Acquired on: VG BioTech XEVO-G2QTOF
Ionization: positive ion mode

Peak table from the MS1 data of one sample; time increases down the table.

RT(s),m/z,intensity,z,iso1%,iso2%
425,648.225,1.7e2,-,-,-
425,223.985,1.5e2,-,-,-
425,149.930,1.9e2,-,-,-
425,223.990,1.4e2,-,-,-
425,275.204,1.3e2,-,-,-
425,185.155,1.3e2,-,-,-
426,224.163,2.0e2,-,-,-
426,167.138,1.4e2,-,-,-
426,190.960,1.8e2,-,-,-
426,140.999,1.7e2,-,-,-
426,128.949,1.7e2,-,-,-
426,211.170,1.5e2,-,-,-
427,147.931,1.9e2,-,-,-
427,579.195,1.2e2,-,-,-
427,102.012,2.1e2,-,-,-
427,169.974,1.9e2,-,-,-
427,131.534,1.4e2,-,-,-
427,113.015,2.0e2,-,-,-
427,224.160,1.5e2,-,-,-
427,253.215,1.5e2,-,-,-
427,158.961,6.0e2,-,-,-
427,154.989,1.4e2,-,-,-
428,549.215,1.2e2,-,-,-
428,90.503,3.0e2,-,-,-
428,295.226,1.5e2,-,-,-
428,255.159,1.4e2,-,-,-
429,609.158,1.4e2,-,-,-
429,199.167,1.2e2,-,-,-
429,110.020,3.2e2,-,-,-
429,355.102,2.3e2,-,-,-
429,148.060,1.5e2,-,-,-
429,541.209,4.6e2,-,-,-
429,537.214,2.7e2,-,-,-
429,186.955,1.5e2,-,-,-
430,158.959,4.1e2,-,-,-
430,153.126,2.4e2,-,-,-
430,171.148,1.4e2,-,-,-
430,579.176,1.4e2,-,-,-
430,182.985,1.3e2,-,-,-
430,183.137,1.3e2,-,-,-
430,91.505,1.3e2,-,-,-
430,227.159,1.2e2,-,-,-
430,142.122,1.3e2,-,-,-
431,449.106,4.8e2,-,-,-
431,529.189,1.4e2,-,-,-
431,158.003,5.0e2,-,-,-
431,167.143,2.2e2,-,-,-
431,141.981,1.5e2,-,-,-
432,147.928,1.6e2,-,-,-
432,90.506,2.0e2,-,-,-
432,199.169,1.9e2,-,-,-
432,527.202,2.5e2,-,-,-
432,130.052,1.5e2,-,-,-
432,648.218,1.4e2,1,58,-
432,149.133,1.3e2,-,-,-
434,110.018,2.9e2,-,-,-
434,112.519,2.4e2,-,-,-
434,167.144,1.7e2,-,-,-
434,467.259,1.7e2,-,-,-
434,90.503,3.1e2,-,-,-
434,188.957,2.0e2,-,-,-
434,182.987,1.4e2,-,-,-
434,186.984,1.3e2,-,-,-
435,158.961,5.5e2,-,-,-
435,139.988,2.6e2,-,-,-
435,149.927,1.4e2,-,-,-
435,147.934,1.3e2,-,-,-
435,184.985,3.3e2,-,-,-
435,525.230,2.6e2,-,-,-
435,468.252,2.1e2,-,-,-
435,156.992,1.4e2,-,-,-
435,467.242,4.9e2,-,-,-
435,523.205,1.5e2,-,-,-
435,169.975,1.4e2,-,-,-
436,90.506,2.9e2,-,-,-
436,112.516,2.2e2,-,-,-
436,143.040,1.8e2,-,-,-
436,167.142,1.6e2,-,-,-
436,130.052,1.5e2,-,-,-
436,91.505,1.4e2,-,-,-
436,131.534,1.2e2,-,-,-
437,449.109,5.3e2,-,-,-
437,648.217,1.9e2,-,-,-
437,171.151,1.8e2,-,-,-
437,163.042,2.4e2,-,-,-
437,623.202,1.7e2,-,-,-
438,158.000,5.4e2,-,-,-
438,224.164,2.4e2,-,-,-
438,223.986,1.7e2,-,-,-
438,185.154,1.6e2,-,-,-
438,204.142,1.2e2,-,-,-
439,355.102,2.5e2,-,-,-
439,186.980,1.3e2,-,-,-
439,499.239,6.2e2,-,-,-
439,527.194,2.6e2,-,-,-
439,228.268,1.8e2,-,-,-
439,141.985,1.3e2,-,-,-
439,129.019,1.3e2,-,-,-
439,544.291,2.3e2,-,-,-
439,516.248,2.0e2,-,-,-
439,130.049,1.9e2,-,-,-
439,130.966,1.6e2,-,-,-
439,449.105,3.3e2,-,-,-
439,544.284,2.6e2,-,-,-
439,253.211,1.8e2,-,-,-
439,251.198,1.4e2,-,-,-
440,537.191,3.5e2,-,-,-
440,228.274,1.6e2,-,-,-
440,169.978,1.5e2,-,-,-
440,516.267,3.7e2,-,-,-
440,353.092,1.4e2,-,-,-
440,142.121,1.4e2,-,-,-
441,139.987,2.8e2,-,-,-
441,188.958,2.1e2,-,-,-
441,130.007,4.8e2,-,-,-
441,544.301,2.6e2,-,-,-
441,450.114,1.9e2,-,-,-
441,156.989,1.9e2,-,-,-
441,149.927,1.9e2,-,-,-
441,355.103,1.4e2,-,-,-
441,182.959,1.4e2,-,-,-
442,230.248,3.4e2,-,-,-
442,253.216,2.3e2,-,-,-
442,616.284,2.0e2,-,-,-
442,651.334,1.9e2,-,-,-
442,99.080,1.3e2,-,-,-
442,500.246,2.3e2,-,-,-
442,190.955,1.4e2,-,-,-
442,185.154,1.4e2,-,-,-
442,149.930,1.8e2,-,-,-
443,635.304,5.1e2,1,37,-
443,672.270,2.0e2,-,-,-
443,190.960,1.4e2,-,-,-
443,616.303,2.5e2,-,-,-
443,617.299,1.2e2,-,-,-
445,171.145,2.3e2,-,-,-
445,186.983,1.5e2,-,-,-
445,128.105,1.2e2,-,-,-
445,130.051,2.5e2,-,-,-
445,143.038,2.2e2,-,-,-
445,113.018,1.7e2,-,-,-
445,449.105,6.1e2,1,19,-
445,112.518,2.0e2,-,-,-
445,94.045,1.5e2,-,-,-
445,623.203,1.4e2,-,-,-
445,102.014,1.2e2,-,-,-
446,527.190,4.9e2,1,46,-
446,223.986,1.4e2,-,-,-
446,153.126,1.4e2,-,-,-
446,261.051,1.7e2,-,-,-
447,253.219,1.4e2,-,-,-
447,223.097,1.5e2,-,-,-
448,184.985,3.8e2,-,-,-
448,505.192,3.0e2,-,-,-
448,110.019,2.9e2,-,-,-
448,450.251,1.4e2,-,-,-
449,512.305,3.1e2,-,-,-
449,111.522,3.0e2,-,-,-
449,648.214,2.0e2,-,-,-
449,449.099,1.8e2,-,-,-
449,199.168,1.7e2,-,-,-
449,519.239,4.0e2,-,-,-
449,188.957,1.7e2,-,-,-
449,537.257,4.3e2,-,-,-
449,1004.565,2.1e2,-,-,-
449,295.225,1.4e2,-,-,-
450,224.169,2.3e2,-,-,-
450,519.253,1.8e2,-,-,-
450,142.119,1.5e2,-,-,-
450,130.965,1.5e2,-,-,-
450,484.275,1.5e2,-,-,-
450,90.504,2.6e2,-,-,-
450,153.125,2.3e2,-,-,-
450,143.041,1.6e2,-,-,-
450,149.130,1.3e2,-,-,-
451,648.204,1.6e2,-,-,-
451,421.276,1.5e2,-,-,-
451,224.164,3.0e2,-,-,-
451,111.518,2.4e2,-,-,-
451,505.199,1.5e2,-,-,-
451,141.981,1.3e2,-,-,-
451,538.257,1.8e2,-,-,-
451,142.123,1.6e2,-,-,-
452,151.035,2.1e2,-,-,-
452,186.956,2.0e2,-,-,-
452,156.989,1.8e2,-,-,-
452,354.090,1.7e2,-,-,-
452,147.931,1.5e2,-,-,-
452,139.987,2.1e2,-,-,-
452,128.948,1.2e2,-,-,-
452,449.110,4.0e2,-,-,-
452,251.200,1.6e2,-,-,-
452,153.130,1.5e2,-,-,-
452,269.214,1.4e2,-,-,-
452,148.058,1.9e2,-,-,-
454,186.978,2.6e2,-,-,-
454,190.959,2.0e2,-,-,-
454,102.032,1.3e2,-,-,-
454,149.928,1.3e2,-,-,-
454,143.039,1.6e2,-,-,-
455,223.990,1.8e2,-,-,-
455,450.113,1.3e2,-,-,-
455,1007.337,1.2e2,-,-,-
455,317.290,2.0e2,-,-,-
455,188.961,1.6e2,-,-,-
455,186.981,1.6e2,-,-,-
455,527.191,1.5e2,-,-,-
455,355.112,1.3e2,-,-,-
455,171.146,1.6e2,-,-,-
455,281.250,1.3e2,-,-,-
455,253.218,1.4e2,-,-,-
456,449.100,4.2e2,-,-,-
456,139.991,1.8e2,-,-,-
456,131.533,1.7e2,-,-,-
456,102.012,1.4e2,-,-,-
456,143.034,1.2e2,-,-,-
457,623.200,1.6e2,-,-,-
457,450.105,1.5e2,-,-,-
457,141.985,1.5e2,-,-,-
457,242.286,1.4e2,-,-,-
457,223.992,1.5e2,-,-,-
457,130.049,1.5e2,-,-,-
457,163.036,3.7e2,-,-,-
457,527.182,1.4e2,-,-,-
457,269.210,1.5e2,-,-,-
458,156.990,2.1e2,-,-,-
458,190.956,1.7e2,-,-,-
458,184.983,5.2e2,-,-,-
458,141.981,2.3e2,-,-,-
458,148.059,1.7e2,-,-,-
458,153.127,2.5e2,-,-,-
458,181.160,1.8e2,-,-,-
458,169.981,1.7e2,-,-,-
458,142.124,1.3e2,-,-,-
458,94.043,1.2e2,-,-,-
458,151.037,1.2e2,-,-,-
458,90.504,2.3e2,-,-,-
458,648.216,1.9e2,-,-,-
459,91.503,1.8e2,-,-,-
459,223.987,1.7e2,-,-,-
460,169.973,1.5e2,-,-,-
460,149.930,1.4e2,-,-,-
460,171.141,1.4e2,-,-,-
460,449.111,3.9e2,-,-,-
460,213.183,1.8e2,-,-,-
460,113.017,1.7e2,-,-,-
460,1000.556,1.2e2,-,-,-
460,147.930,1.7e2,-,-,-
460,225.188,1.3e2,-,-,-
461,143.041,1.8e2,-,-,-
461,527.184,1.5e2,-,-,-
461,185.145,1.4e2,-,-,-
461,305.073,1.8e2,-,-,-
462,1059.338,5.4e2,-,-,-
462,1038.419,4.4e2,-,-,-
462,559.674,2.4e2,-,-,-
462,475.181,1.4e2,-,-,-
462,130.048,1.3e2,-,-,-
464,1059.347,5.6e2,-,-,-
464,324.086,4.6e2,2,20,-
464,316.101,3.6e2,2,33,-
464,1049.861,3.0e2,-,-,-
464,594.184,1.7e2,-,-,-
464,648.220,1.3e2,1,36,-
465,553.226,3.8e2,-,-,-
465,475.163,2.8e2,-,-,-
465,522.683,2.2e2,-,-,-
465,543.194,1.6e2,-,-,-
466,305.570,3.0e2,-,-,-
466,550.136,2.1e2,-,-,-
467,188.959,2.0e2,-,-,-
467,295.229,1.3e2,-,-,-
468,308.118,2.0e2,-,-,-
468,130.965,1.7e2,-,-,-
468,90.506,2.6e2,-,-,-
469,549.162,4.0e2,-,-,-
469,293.214,1.5e2,-,-,-
469,130.052,1.7e2,-,-,-
469,149.932,1.6e2,-,-,-
469,195.996,2.0e2,-,-,-
469,224.161,1.9e2,-,-,-
469,128.948,1.4e2,-,-,-
470,493.183,2.0e2,-,-,-
470,151.033,1.6e2,-,-,-
470,549.142,1.3e2,-,-,-
470,111.517,1.2e2,-,-,-
470,158.962,2.6e2,-,-,-
470,224.164,2.1e2,-,-,-
470,102.011,1.4e2,-,-,-
470,94.043,1.4e2,-,-,-
470,648.202,1.5e2,1,32,-
470,223.990,1.5e2,-,-,-
470,325.591,1.2e2,-,-,-
470,512.217,2.6e2,-,-,-
470,147.934,1.5e2,-,-,-
472,130.003,3.2e2,-,-,-
472,171.995,1.4e2,-,-,-
473,213.181,1.8e2,-,-,-
473,251.204,1.6e2,-,-,-
473,131.531,1.4e2,-,-,-
473,527.188,1.4e2,-,-,-
473,224.160,1.9e2,-,-,-
473,184.985,5.1e2,-,-,-
473,181.158,1.2e2,-,-,-
474,251.198,2.1e2,-,-,-
474,171.138,1.5e2,-,-,-
474,143.037,1.3e2,-,-,-
474,186.980,2.2e2,-,-,-
474,186.956,1.3e2,-,-,-
475,160.096,1.4e2,-,-,-
475,163.148,1.2e2,-,-,-
475,449.106,3.4e2,-,-,-
475,199.171,1.6e2,-,-,-
475,512.186,1.2e2,-,-,-
475,213.183,2.1e2,-,-,-
475,224.165,3.2e2,-,-,-
475,158.000,3.2e2,-,-,-
475,449.097,2.4e2,-,-,-
475,130.048,1.9e2,-,-,-
476,153.127,1.5e2,-,-,-
476,467.247,1.5e2,-,-,-
476,158.960,3.7e2,-,-,-
476,111.521,3.0e2,-,-,-
476,279.230,1.3e2,-,-,-
476,381.081,1.2e2,-,-,-
476,281.247,3.7e2,-,-,-
476,648.219,1.5e2,-,-,-
477,90.504,4.1e2,-,-,-
477,318.296,2.6e2,-,-,-
477,141.984,1.9e2,-,-,-
477,223.986,2.1e2,-,-,-
477,113.016,1.9e2,-,-,-
477,91.506,1.5e2,-,-,-
477,149.928,1.2e2,-,-,-
477,281.244,3.0e2,-,-,-
477,190.963,1.3e2,-,-,-
478,112.517,2.1e2,-,-,-
478,94.046,1.8e2,-,-,-
478,90.508,3.0e2,-,-,-
478,110.019,2.5e2,-,-,-
478,171.148,1.9e2,-,-,-
478,140.996,1.3e2,-,-,-
478,449.103,4.0e2,1,33,-
478,163.035,3.1e2,-,-,-
478,199.172,2.0e2,-,-,-
478,182.960,1.8e2,-,-,-
478,169.978,1.7e2,-,-,-
478,269.210,1.4e2,-,-,-
479,130.007,3.1e2,-,-,-
479,251.139,1.4e2,-,-,-
479,251.202,3.0e2,-,-,-
479,158.957,2.2e2,-,-,-
479,186.955,2.2e2,-,-,-
479,142.121,2.0e2,-,-,-
479,141.980,1.3e2,-,-,-
479,178.989,1.4e2,-,-,-
480,151.035,1.6e2,-,-,-
480,110.022,2.2e2,-,-,-
480,113.019,2.3e2,-,-,-
480,511.210,2.0e2,-,-,-
480,279.235,1.6e2,-,-,-
481,449.108,4.5e2,-,-,-
481,188.958,1.9e2,-,-,-
481,148.061,1.4e2,-,-,-
481,139.986,3.4e2,-,-,-
481,295.231,1.8e2,-,-,-
481,147.932,1.4e2,-,-,-
483,184.989,2.4e2,-,-,-
483,153.125,1.2e2,-,-,-
483,130.006,3.5e2,-,-,-
483,130.047,1.8e2,-,-,-
483,450.115,1.6e2,-,-,-
483,171.138,1.2e2,-,-,-
483,110.018,1.6e2,-,-,-
484,449.112,4.7e2,-,-,-
484,140.997,1.8e2,-,-,-
484,102.013,1.2e2,-,-,-
484,281.247,3.2e2,-,-,-
484,158.002,4.5e2,-,-,-
484,182.962,1.8e2,-,-,-
484,355.101,1.8e2,1,30,-
484,149.932,1.5e2,-,-,-
484,253.223,1.2e2,-,-,-
485,251.201,2.3e2,-,-,-
485,431.212,2.6e2,-,-,-
485,131.533,1.9e2,-,-,-
485,184.086,2.6e2,-,-,-
486,186.983,1.6e2,-,-,-
486,209.191,1.3e2,-,-,-
486,491.244,3.6e2,-,-,-
486,129.128,3.4e2,-,-,-
486,139.989,2.9e2,-,-,-
486,547.203,2.7e2,-,-,-
486,223.988,1.7e2,-,-,-
486,491.236,4.4e2,-,-,-
487,91.504,1.5e2,-,-,-
487,111.117,1.3e2,-,-,-
487,111.520,3.0e2,-,-,-
487,295.222,1.6e2,-,-,-
487,199.169,1.6e2,-,-,-
